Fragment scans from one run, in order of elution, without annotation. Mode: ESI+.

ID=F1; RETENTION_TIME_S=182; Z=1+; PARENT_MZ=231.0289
81.0701 → 61
91.8885 → 73
97.0649 → 99
99.0441 → 146
121.1014 → 61
147.0443 → 137
153.9605 → 60
208.9551 → 91
214.0500 → 123
231.0288 → 1000
//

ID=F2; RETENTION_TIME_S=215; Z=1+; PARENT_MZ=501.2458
81.0700 → 356
86.0966 → 242
99.0441 → 511
109.1012 → 263
140.0789 → 247
211.1482 → 319
255.9336 → 252
473.8638 → 242
486.4495 → 297
501.2458 → 1000
//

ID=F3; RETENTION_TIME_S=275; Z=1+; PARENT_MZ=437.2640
90.9766 → 89
95.0856 → 66
107.0858 → 67
109.1013 → 93
128.9854 → 67
205.1791 → 66
229.9846 → 71
238.7406 → 73
373.8752 → 67
437.2643 → 1000
//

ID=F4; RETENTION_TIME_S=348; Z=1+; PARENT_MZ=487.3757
81.1161 → 52
82.9908 → 49
89.0597 → 100
90.9770 → 69
95.0855 → 65
185.7919 → 57
242.9882 → 65
299.8294 → 69
421.2690 → 76
487.3751 → 1000
//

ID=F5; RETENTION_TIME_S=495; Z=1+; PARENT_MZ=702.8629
90.9766 → 418
158.9641 → 536
226.9515 → 1000
227.9552 → 41
362.9262 → 54
//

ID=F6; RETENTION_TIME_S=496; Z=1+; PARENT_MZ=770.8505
90.9766 → 404
158.9641 → 402
226.9515 → 1000
227.9548 → 55
362.9262 → 110
//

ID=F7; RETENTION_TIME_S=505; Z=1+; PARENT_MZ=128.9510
77.9989 → 132
86.0065 → 60
87.0041 → 1000
88.9526 → 49
96.0093 → 76
111.9685 → 47
112.9669 → 43
113.9638 → 627
//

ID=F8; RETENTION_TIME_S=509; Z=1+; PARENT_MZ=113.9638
62.0242 → 60
71.0294 → 1000
72.0282 → 169
72.0811 → 111
72.9374 → 239
80.0345 → 165
90.9477 → 84
91.0011 → 108
91.9996 → 74
100.0243 → 60
//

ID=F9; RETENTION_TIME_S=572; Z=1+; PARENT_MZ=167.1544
84.9598 → 1000
102.9703 → 167
120.9810 → 52
125.9866 → 44
143.9971 → 62
167.1544 → 233
//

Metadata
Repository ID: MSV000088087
